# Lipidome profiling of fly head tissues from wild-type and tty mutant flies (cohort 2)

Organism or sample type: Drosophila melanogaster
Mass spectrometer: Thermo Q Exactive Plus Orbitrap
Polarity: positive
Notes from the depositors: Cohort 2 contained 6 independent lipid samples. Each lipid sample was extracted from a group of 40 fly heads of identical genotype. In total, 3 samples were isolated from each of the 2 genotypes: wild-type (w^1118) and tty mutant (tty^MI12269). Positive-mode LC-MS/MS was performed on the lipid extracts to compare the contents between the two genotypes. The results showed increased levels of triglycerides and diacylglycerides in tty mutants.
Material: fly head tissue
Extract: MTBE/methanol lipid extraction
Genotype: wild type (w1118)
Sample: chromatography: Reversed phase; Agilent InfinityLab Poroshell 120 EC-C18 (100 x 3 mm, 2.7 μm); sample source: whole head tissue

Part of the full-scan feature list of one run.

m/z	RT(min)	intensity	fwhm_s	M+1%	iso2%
772.517	12.82	1.9e5	11	-	-
877.745	12.82	1.7e5	8	55	-
657.494	12.83	4.6e5	11	50	-
864.566	12.83	3.6e5	10	-	-
703.554	12.83	2.8e5	10	-	-
887.551	12.83	1.6e5	8	-	-
756.453	12.83	1.3e5	10	-	-
834.522	12.84	4.5e5	11	-	-
406.279	12.84	3.5e5	58	-	-
837.496	12.84	2.9e5	9	-	-
692.522	12.84	2.9e5	17	41	-
740.012	12.84	2.6e5	7	-	-
367.376	12.84	2.6e5	11	-	-
900.600	12.85	1.8e5	10	76	-
885.545	12.85	9.5e5	10	56	-
685.460	12.85	9.3e5	10	-	-
734.472	12.85	9.0e5	11	-	-
706.438	12.85	2.6e5	10	41	-
587.389	12.85	1.6e5	8	-	-
734.576	12.85	1.4e5	10	-	-
779.503	12.85	1.3e5	8	-	-
881.593	12.86	8.9e5	11	27	7
366.372	12.86	8.7e5	12	-	-
741.527	12.86	4.6e5	7	59	-
570.508	12.86	4.4e5	10	42	-
537.506	12.86	4.2e5	12	-	-
737.535	12.86	3.5e5	8	-	-
835.525	12.86	2.8e5	11	-	-
764.518	12.86	2.4e5	7	-	-
729.479	12.86	1.4e5	7	69	-
679.538	12.87	4.8e5	8	-	-
674.556	12.87	3.1e5	10	38	-
803.504	12.87	1.5e5	6	-	-
384.746	12.87	1.2e5	12	-	-
768.493	12.88	8.4e5	12	50	14
832.506	12.88	7.2e5	9	56	-
878.619	12.88	2.1e5	10	-	-
701.520	12.88	1.2e5	8	-	-
603.534	12.89	1.1e6	13	-	-
521.360	12.89	1.0e6	11	33	-
696.539	12.89	1.0e6	10	44	10
528.462	12.89	9.8e5	10	33	7
736.531	12.89	6.9e5	8	-	-
753.020	12.89	6.9e5	10	19	-
863.563	12.89	6.3e5	12	-	-
987.782	12.89	4.7e5	7	56	-
483.404	12.89	4.7e5	13	37	-
514.482	12.89	2.2e5	10	28	-
462.146	12.89	1.9e5	10	-	-
718.488	12.89	1.4e5	8	-	-
916.149	12.89	1.3e5	12	-	-
758.948	12.89	1.2e5	6	-	-
536.503	12.90	9.0e5	10	-	-
427.378	12.90	4.8e5	10	38	-
444.404	12.90	3.9e5	9	-	-
449.359	12.90	3.8e5	10	37	-
669.494	12.90	3.1e5	9	-	-
792.512	12.90	2.7e5	6	88	-
811.953	12.90	2.7e5	11	91	-
734.549	12.90	2.2e5	11	-	-
572.488	12.90	2.0e5	11	-	-
686.462	12.90	1.8e5	12	-	-
742.487	12.90	1.6e5	4	96	-
838.499	12.90	1.4e5	13	-	-
512.430	12.90	1.2e5	16	-	-
777.523	12.91	4.9e5	17	57	-
822.944	12.91	1.3e5	6	-	-
493.386	12.92	8.0e5	10	38	-
604.537	12.92	4.7e5	11	34	-
732.453	12.92	4.6e5	10	39	-
812.957	12.92	1.8e5	8	-	-
517.386	12.92	1.5e5	14	-	-
989.788	12.92	1.3e5	10	-	-
700.402	12.92	1.3e5	7	84	-
792.573	12.92	3.7e5	10	55	-
577.443	12.92	3.7e5	8	45	-
453.393	12.92	2.7e5	13	41	-
332.149	12.92	2.2e5	70	-	-
731.998	12.92	1.9e5	7	-	-
743.540	12.92	1.9e5	13	-	-
797.529	12.92	1.9e5	7	59	-
584.560	12.92	1.6e5	5	-	-
872.123	12.92	1.6e5	10	-	-
388.211	12.92	1.5e5	29	-	-
699.503	12.93	8.6e5	12	46	-
488.430	12.93	5.5e5	9	34	-
740.563	12.93	3.8e5	6	49	-
818.508	12.93	1.8e5	9	61	-
467.400	12.93	1.4e5	9	-	-
670.497	12.93	1.3e5	10	-	-
718.581	12.94	4.4e5	6	47	-
767.494	12.94	1.7e5	6	81	-
445.408	12.94	1.5e5	8	-	-
746.613	12.95	1.8e5	6	66	-
656.908	12.95	1.7e5	4	-	-
709.540	12.95	1.7e5	5	-	-
885.608	12.95	1.5e5	9	-	-
719.540	12.96	1.0e6	13	-	-
769.556	12.96	1.6e5	11	-	-
775.595	12.96	1.5e5	13	-	-
